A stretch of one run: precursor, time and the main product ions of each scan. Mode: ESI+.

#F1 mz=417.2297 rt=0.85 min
**+++ (over 33%)** 136.0753
**++ (8 to 33%)** 119.0499, 129.1020, 137.0792, 147.0452, 169.1328, 197.1275, 239.1500, 240.1355, 286.1755
**+ (up to 8%)** 84.0813, 91.0545, 128.0815, 129.0658, 146.0911, 175.1183, 181.0609, 181.0976, 189.0867, 189.1235, 199.0712, 367.2107

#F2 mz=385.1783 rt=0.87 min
**+++ (over 33%)** 84.0811, 110.0710, 129.1025, 136.0767, 173.1283, 221.1035, 249.0994
**++ (8 to 33%)** 84.0449, 86.0968, 111.0746, 130.0879, 130.1030, 155.0936, 176.0811, 220.1197, 222.1049, 248.1153, 250.1040, 257.1618, 258.1471, 266.1262, 267.1191

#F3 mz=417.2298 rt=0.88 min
**+++ (over 33%)** 136.0754
**++ (8 to 33%)** 119.0494, 129.1022, 137.0789, 147.0434, 169.1336, 181.0974, 240.1336, 286.1764
**+ (up to 8%)** 70.0667, 84.0817, 91.0542, 128.0820, 129.0650, 146.0910, 197.1283, 211.1198, 239.1115, 239.1513, 240.0979, 367.2082, 414.2714

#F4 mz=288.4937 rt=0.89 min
**+++ (over 33%)** 84.0811, 110.0716, 129.1025, 136.0755, 221.1028
**++ (8 to 33%)** 84.0443, 86.0965, 91.0551, 101.0717, 119.0485, 130.0855, 137.0777, 147.0427, 155.0922, 173.1288, 176.0805, 220.1180, 249.0997, 266.1244
**+ (up to 8%)** 128.1049, 167.1186, 257.1609

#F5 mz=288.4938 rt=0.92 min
**+++ (over 33%)** 84.0806, 110.0713, 129.1017, 136.0760, 221.1037
**++ (8 to 33%)** 84.0448, 86.0974, 91.0544, 111.0745, 119.0489, 130.0865, 137.0776, 147.0424, 147.1117, 155.0919, 173.1271, 175.0981, 176.0820, 220.1201, 249.0990, 266.1212
**+ (up to 8%)** 204.0752

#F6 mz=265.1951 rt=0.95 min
**+++ (over 33%)** 86.0968, 112.0866, 253.1655
**++ (8 to 33%)** 70.0658, 84.0817, 115.0861, 129.1019, 130.0860, 143.0828, 147.1128, 183.1496, 185.1035, 194.1179, 210.1608, 211.1436, 225.1710, 236.1384, 254.1694
**+ (up to 8%)** 95.0595, 157.1058, 175.1191, 186.1070

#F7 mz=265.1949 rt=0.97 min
**+++ (over 33%)** 84.0812, 86.0975, 112.0876, 185.1034, 225.1717, 253.1658
**++ (8 to 33%)** 70.0666, 115.0863, 129.1019, 130.0856, 143.0811, 147.1116, 157.1081, 183.1501, 194.1172, 210.1605, 211.1428, 236.1393, 254.1688
**+ (up to 8%)** 141.1041, 193.1333, 242.1952

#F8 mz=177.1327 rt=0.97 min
**+++ (over 33%)** 70.0662, 84.0817, 138.1282
**++ (8 to 33%)** 86.0972, 98.0597, 112.0871, 115.0865, 130.0854, 157.1076
**+ (up to 8%)** 71.0693, 85.0676, 85.0841, 96.0810, 97.0749, 108.0813, 110.0612, 113.1053, 129.1027, 138.1024, 147.1115, 165.1407, 175.1175

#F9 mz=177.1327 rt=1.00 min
**+++ (over 33%)** 70.0664, 84.0812
**++ (8 to 33%)** 86.0967, 98.0612, 112.0863, 115.0869, 129.1020, 130.0867, 138.1278, 157.1082
**+ (up to 8%)** 85.0654, 86.0738, 108.0820, 113.0931, 140.0790, 147.1092, 174.1341, 175.1203

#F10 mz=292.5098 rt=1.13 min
**+++ (over 33%)** 84.0818, 91.0556, 119.0490, 129.1022, 136.0748
**++ (8 to 33%)** 70.0658, 72.0819, 110.0718, 112.0872, 116.0702, 130.1030, 141.1023, 143.1183, 147.0444, 169.0969, 175.1195, 240.1340, 257.1595
**+ (up to 8%)** 107.0481, 115.0879, 176.1197, 254.1545

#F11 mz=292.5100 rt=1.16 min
**+++ (over 33%)** 129.1022, 136.0754
**++ (8 to 33%)** 70.0664, 84.0816, 91.0546, 116.0713, 119.0498, 141.1029, 158.0921, 169.0977, 175.1193, 231.1243, 240.1333
**+ (up to 8%)** 86.0962, 110.0712, 112.0870, 120.0812, 137.0772, 143.0814, 143.1173, 147.0434, 257.1585

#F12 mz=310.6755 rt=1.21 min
**+++ (over 33%)** 84.0814, 129.1016, 130.0868, 147.1129, 155.1171, 234.1459
**++ (8 to 33%)** 72.0825, 104.0533, 110.0958, 157.0978, 158.0998, 161.0759, 189.0692, 199.1066, 203.1205, 216.1344, 244.1289
**+ (up to 8%)** 144.0509, 183.1147, 217.1205, 235.1444, 272.1539

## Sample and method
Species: Mus musculus
Instrument: impact
Study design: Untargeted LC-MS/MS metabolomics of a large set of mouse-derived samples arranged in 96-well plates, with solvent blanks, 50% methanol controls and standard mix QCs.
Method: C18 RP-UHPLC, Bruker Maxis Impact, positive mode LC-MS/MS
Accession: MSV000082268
